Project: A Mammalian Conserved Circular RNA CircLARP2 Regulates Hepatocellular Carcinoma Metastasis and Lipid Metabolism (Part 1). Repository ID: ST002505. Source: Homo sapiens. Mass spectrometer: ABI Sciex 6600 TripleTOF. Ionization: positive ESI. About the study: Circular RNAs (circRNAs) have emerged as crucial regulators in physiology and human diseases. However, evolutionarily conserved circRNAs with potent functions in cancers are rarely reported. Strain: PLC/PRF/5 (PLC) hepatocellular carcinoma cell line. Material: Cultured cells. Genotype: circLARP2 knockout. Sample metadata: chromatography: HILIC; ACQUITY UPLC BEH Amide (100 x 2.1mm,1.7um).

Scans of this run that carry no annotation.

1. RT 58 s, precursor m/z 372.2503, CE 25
89.0600 1
106.9509 1
112.8960 1
116.0528 1
120.0024 1
164.0286 2
184.0732 1
192.0401 1
232.1134 2
236.9071 1
304.8938 2
325.9718 1
354.3340 1
372.2475 100

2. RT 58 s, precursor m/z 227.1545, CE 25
90.9770 6
184.0991 100
185.1074 10
210.1849 2
211.1227 1
212.1259 15

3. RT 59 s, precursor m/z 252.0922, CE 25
91.0547 1
125.1072 1
148.1119 1
174.0550 1
207.0947 8
210.1037 1
216.1835 1
234.1913 1
235.1691 1
237.0686 21
252.0921 100

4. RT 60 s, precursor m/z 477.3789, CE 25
102.1279 100

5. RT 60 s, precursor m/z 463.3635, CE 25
88.1124 100
376.2581 1
421.2373 2
463.3630 2

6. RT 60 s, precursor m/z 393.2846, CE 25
376.2585 100

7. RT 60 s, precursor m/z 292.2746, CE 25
126.0544 1
162.0496 1
208.1438 1
209.1280 9
218.1286 4
228.2320 3
229.2353 2
230.2383 9
269.0560 3
274.1891 2
274.2639 1
275.2009 3
292.2742 100

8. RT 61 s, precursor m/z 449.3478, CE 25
268.7835 3
293.3381 3
376.2582 89
449.3469 100

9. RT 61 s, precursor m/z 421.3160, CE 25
376.2584 100
394.2693 2
421.3162 5

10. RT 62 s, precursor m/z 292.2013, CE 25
90.9766 1
126.0547 1
162.0499 1
164.0289 1
209.1281 7
218.1285 2
228.2311 1
229.2364 1
230.2381 3
257.1890 1
269.0560 1
274.1895 2
275.2001 3
292.2002 100

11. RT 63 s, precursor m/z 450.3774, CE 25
75.1002 6
256.2627 1
300.2891 9
344.3153 19
377.2626 2
388.3411 4
450.3783 100

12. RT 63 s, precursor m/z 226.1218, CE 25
166.0649 8
167.0681 12
183.0909 15
184.0947 42
211.1225 100

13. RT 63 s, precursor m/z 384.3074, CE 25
384.3072 100

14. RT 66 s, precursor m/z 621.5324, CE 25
184.0729 1
621.5333 100

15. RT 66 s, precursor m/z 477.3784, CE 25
102.1278 100

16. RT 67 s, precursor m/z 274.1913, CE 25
88.0760 43
106.0864 67
256.2631 100

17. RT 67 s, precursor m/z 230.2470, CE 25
212.2367 2
230.2472 100

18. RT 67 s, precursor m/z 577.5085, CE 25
577.5074 100

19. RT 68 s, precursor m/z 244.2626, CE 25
226.2159 2
244.2628 100

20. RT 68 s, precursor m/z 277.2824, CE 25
179.1423 1
241.1941 1
259.2722 1
277.2821 100

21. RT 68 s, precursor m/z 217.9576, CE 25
85.0288 92
88.0757 31
106.0863 55
139.1227 34
153.9360 29
156.0726 50
159.0647 35
174.0838 39
200.2003 100
201.1119 48

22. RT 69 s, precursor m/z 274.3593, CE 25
88.0760 54
106.0865 64
256.2633 100

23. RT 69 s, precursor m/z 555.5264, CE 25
256.2630 12
281.2632 4
282.2593 100
357.1451 1
555.5261 89

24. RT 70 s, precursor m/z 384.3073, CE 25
384.3073 100

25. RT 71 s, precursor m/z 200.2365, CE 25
85.1016 1
200.2367 100

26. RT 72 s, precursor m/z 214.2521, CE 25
95.0860 1
198.0978 1
214.2523 100

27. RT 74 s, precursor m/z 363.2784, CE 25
90.9768 1
96.9222 1
158.9639 1
164.9198 1
186.1274 7
257.2663 1
294.8772 1
301.2924 3
363.2789 100

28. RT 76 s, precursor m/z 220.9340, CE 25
81.0702 2
90.9769 100
95.0856 3
107.0856 2
109.1014 2
133.1010 2
161.0954 5
161.1322 2
165.0544 9
175.1115 2
179.1059 6
203.1055 4
203.1429 2
203.1793 2

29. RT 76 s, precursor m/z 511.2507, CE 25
80.9481 1
90.9771 2
201.0600 1
224.1303 1
225.1381 5
226.0542 2
226.1460 3
284.1218 2
317.0972 4
319.1140 1
359.1442 16
419.2217 13
451.1940 2
511.2519 100

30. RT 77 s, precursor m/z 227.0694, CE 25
84.9600 22
90.9769 88
102.9705 4
125.0959 2
125.9862 11
143.9965 17
158.9637 14
163.0274 5
167.0125 4
169.0881 4
184.0991 100
185.1073 10
186.0432 3
212.1255 5

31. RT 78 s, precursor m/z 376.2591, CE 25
90.9769 8
91.0546 2
184.0996 2
210.1145 2
215.7573 2
227.0629 8
227.1533 4
284.2943 62
293.1866 3
302.1866 3
358.3316 3
376.2588 100

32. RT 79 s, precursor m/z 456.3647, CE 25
80.9481 1
90.9769 1
184.0729 13
320.8823 1
368.2948 1
438.3379 1
439.3708 1
456.3652 100

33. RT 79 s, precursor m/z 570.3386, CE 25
86.0968 3
104.1072 2
184.0729 100

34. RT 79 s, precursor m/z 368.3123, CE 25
333.2783 1
368.3126 100

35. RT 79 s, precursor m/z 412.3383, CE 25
371.1614 2
412.3386 100

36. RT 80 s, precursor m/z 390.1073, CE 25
284.2942 41
328.3203 100
372.3477 5
390.1094 16

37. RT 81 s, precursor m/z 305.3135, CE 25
90.9769 1
106.9506 1
107.9670 1
122.0813 1
176.0661 1
257.2659 1
287.3040 1
305.3152 100

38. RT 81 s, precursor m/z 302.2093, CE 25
106.0863 54
284.2944 100

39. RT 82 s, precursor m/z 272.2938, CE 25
88.0759 1
90.9770 1
91.0546 1
100.0760 1
224.2364 1
236.2374 1
254.2472 34
255.2511 1
272.2946 100

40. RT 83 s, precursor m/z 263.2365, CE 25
81.0703 17
95.0858 22
109.1012 18
121.1010 8
123.1168 12
133.1009 7
135.1165 6
137.1321 6
147.1164 7
149.1322 6
161.1321 6
175.1475 6
245.2259 27
263.2350 100

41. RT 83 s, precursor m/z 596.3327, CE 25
86.0968 3
124.9997 1
184.0728 100
596.3334 4

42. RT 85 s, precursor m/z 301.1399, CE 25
245.0779 1
301.1403 100

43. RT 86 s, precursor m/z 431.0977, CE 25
90.9769 2
105.0337 2
146.9815 3
158.9644 2
226.9510 2
285.2414 4
294.8770 2
301.1404 100
311.2585 1
342.1673 1

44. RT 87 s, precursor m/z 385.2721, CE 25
79.0546 30
81.0703 26
91.0545 33
93.0702 38
95.0858 24
105.0700 24
107.0857 21
117.0698 14
119.0855 24
121.1011 12
131.0854 21
133.1009 15
145.1009 15
385.2712 100

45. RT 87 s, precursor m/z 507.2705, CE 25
89.0600 1
90.9769 1
133.0859 1
146.9812 2
184.0731 2
220.9342 1
383.2556 1
507.2706 100

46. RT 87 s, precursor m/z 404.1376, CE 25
186.1852 14
246.2048 5
253.0740 14
261.0422 5
262.2015 6
271.0862 3
279.0534 55
297.0640 100
302.0685 9
315.0751 4
320.0807 7
363.1106 81
381.1214 39
404.1389 15

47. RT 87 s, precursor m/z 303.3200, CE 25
106.0864 47
285.2979 100

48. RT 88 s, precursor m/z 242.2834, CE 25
88.0762 1
201.2038 2
242.2835 100

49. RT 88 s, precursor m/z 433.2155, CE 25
85.1016 1
90.9768 2
105.0336 38
115.0542 8
149.0231 1
191.0852 2
193.1008 100
220.9344 2
301.1411 1
303.1461 2

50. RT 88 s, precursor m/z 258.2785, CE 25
240.2680 2
258.2785 100

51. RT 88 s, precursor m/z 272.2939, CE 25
85.1015 1
88.0758 1
90.9771 1
254.2475 4
272.2938 100

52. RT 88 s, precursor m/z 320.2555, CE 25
272.2843 1
320.2558 100

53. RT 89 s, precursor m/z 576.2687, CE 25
89.0602 2
104.1079 2
120.9661 45
133.0867 2
145.9975 4
164.0080 65
222.9974 4
413.2676 25
435.2498 100
453.2619 3
487.2213 26
530.2643 2
533.2265 81
576.2659 35

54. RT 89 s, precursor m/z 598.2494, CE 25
86.0967 3
90.9769 3
167.9794 10
184.0729 100
185.0765 9
185.9903 2
186.0775 5
487.2212 32
509.2024 4
530.2635 3
552.2449 21
555.2099 2
557.1784 8
598.2505 59

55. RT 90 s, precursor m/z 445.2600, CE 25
167.1041 1
171.0052 1
185.1146 4
189.0152 3
301.1405 9
333.1299 8
445.2549 100

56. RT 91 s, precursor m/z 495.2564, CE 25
86.0968 5
104.1071 69
105.1105 18
166.0682 22
184.0729 100
185.0765 27
211.1350 6
227.0632 71
269.1101 55
285.1255 4
286.1331 8
328.1799 32
477.3161 16
495.2539 37

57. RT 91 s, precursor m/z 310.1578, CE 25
265.2515 1
310.1581 100

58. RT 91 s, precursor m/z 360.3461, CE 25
88.0219 15
116.0528 100
117.0567 10
118.0486 6
154.0110 2
229.9725 13
230.9749 7
231.9702 37
252.9884 1
254.9861 3
274.0175 1
285.0331 4
298.3099 6
360.3463 66

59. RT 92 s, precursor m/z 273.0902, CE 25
90.9770 3
129.0179 1
255.2502 1
273.0898 100

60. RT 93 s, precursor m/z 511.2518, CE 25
146.9815 4
184.0730 35
185.0765 10
201.0608 3
225.1379 6
226.1455 3
317.0977 4
318.1057 2
319.1143 2
339.2896 1
359.1443 21
419.2226 5
451.1953 1
511.2526 100

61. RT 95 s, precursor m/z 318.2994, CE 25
122.0812 2
256.2629 5
263.0462 1
270.2784 6
282.2809 1
300.2889 2
318.2979 100

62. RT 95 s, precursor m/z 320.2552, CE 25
320.2552 100

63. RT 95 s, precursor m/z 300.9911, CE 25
100.0761 1
165.9777 3
283.2818 81
300.9914 100

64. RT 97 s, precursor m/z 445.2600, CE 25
90.9769 3
146.9812 1
185.1115 4
189.0158 2
200.2003 2
228.2317 2
232.9279 1
256.2637 2
299.2562 1
301.1403 7
308.9148 1
333.1303 11
359.0276 1
445.2545 100

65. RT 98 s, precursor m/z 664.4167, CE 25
86.0970 2
104.1073 2
124.9998 1
184.0729 100
439.2009 1
440.2072 3
495.2654 6
496.2682 15
551.3289 3
552.3314 14
608.3935 9
664.4196 9

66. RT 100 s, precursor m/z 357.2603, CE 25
90.9769 5
220.9341 7
288.9211 3
340.3393 1
357.2594 100

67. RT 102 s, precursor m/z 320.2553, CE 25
80.9481 1
320.2556 100

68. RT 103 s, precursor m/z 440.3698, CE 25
440.3699 100

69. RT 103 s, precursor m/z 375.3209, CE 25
312.3254 10
313.3285 100
357.3553 11

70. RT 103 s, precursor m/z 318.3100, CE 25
91.0545 100
122.0803 8
226.2522 35
256.2627 88
270.2785 32
282.2786 49
300.2888 65

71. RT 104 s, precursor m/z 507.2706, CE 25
359.1822 3
507.2705 100

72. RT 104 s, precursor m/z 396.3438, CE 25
396.3435 100

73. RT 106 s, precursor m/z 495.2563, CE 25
88.1124 6
89.1077 2
95.0857 2
104.1072 3
184.0730 7
185.0769 1
194.0835 1
211.1350 6
227.0631 100
269.1100 11
354.2717 2
383.1397 2
439.2028 3
495.2575 6

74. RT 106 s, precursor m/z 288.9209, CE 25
90.9769 100
220.9340 60
288.9211 2

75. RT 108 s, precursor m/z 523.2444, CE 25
86.0969 2
104.1071 1
184.0729 100
185.0765 24
505.3452 2
523.2448 83

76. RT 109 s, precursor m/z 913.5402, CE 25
104.1074 2
429.2600 15
507.2708 100

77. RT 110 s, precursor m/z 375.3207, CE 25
312.3253 8
313.3286 100
357.3545 10

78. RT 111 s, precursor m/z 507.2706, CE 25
359.1804 1
507.2705 100

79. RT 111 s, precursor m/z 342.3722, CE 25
85.0288 5
86.0322 1
282.2805 1
342.3721 100

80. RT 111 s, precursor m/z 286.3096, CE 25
251.2004 2
268.2988 1
269.2106 2
286.3096 100

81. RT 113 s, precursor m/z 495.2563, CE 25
85.1013 1
88.1124 4
89.0600 4
95.0858 1
104.1071 3
133.0857 2
184.0729 5
194.0833 1
211.1352 6
227.0631 100
269.1102 12
439.2015 3
463.2168 1
495.2547 6

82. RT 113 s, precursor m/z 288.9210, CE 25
90.9769 100
220.9340 55
271.1678 2
288.9213 1

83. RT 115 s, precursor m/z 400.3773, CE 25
85.0288 100
88.0760 3
144.1019 3
239.2368 8
338.3409 39
341.2681 24
382.3653 4

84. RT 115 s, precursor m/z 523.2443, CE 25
86.0967 4
104.1071 51
105.1105 12
184.0729 100
185.0765 24
258.1092 1
340.2917 2
505.3470 13
523.2446 33

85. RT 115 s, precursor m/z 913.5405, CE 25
104.1071 5
301.1410 3
429.2599 31
507.2707 100
845.3968 1

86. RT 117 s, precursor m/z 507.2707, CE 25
359.1819 1
507.2706 100

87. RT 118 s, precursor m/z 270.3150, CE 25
252.2036 1
270.3147 100

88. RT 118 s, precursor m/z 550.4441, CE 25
86.0968 2
184.0728 100
185.0765 1
550.4461 3

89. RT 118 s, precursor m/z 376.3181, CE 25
90.9771 1
376.3171 100

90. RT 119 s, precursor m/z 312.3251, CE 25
294.3151 1
312.3250 100

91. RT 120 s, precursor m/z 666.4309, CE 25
86.0968 2
104.1071 2
184.0729 100
666.4327 8
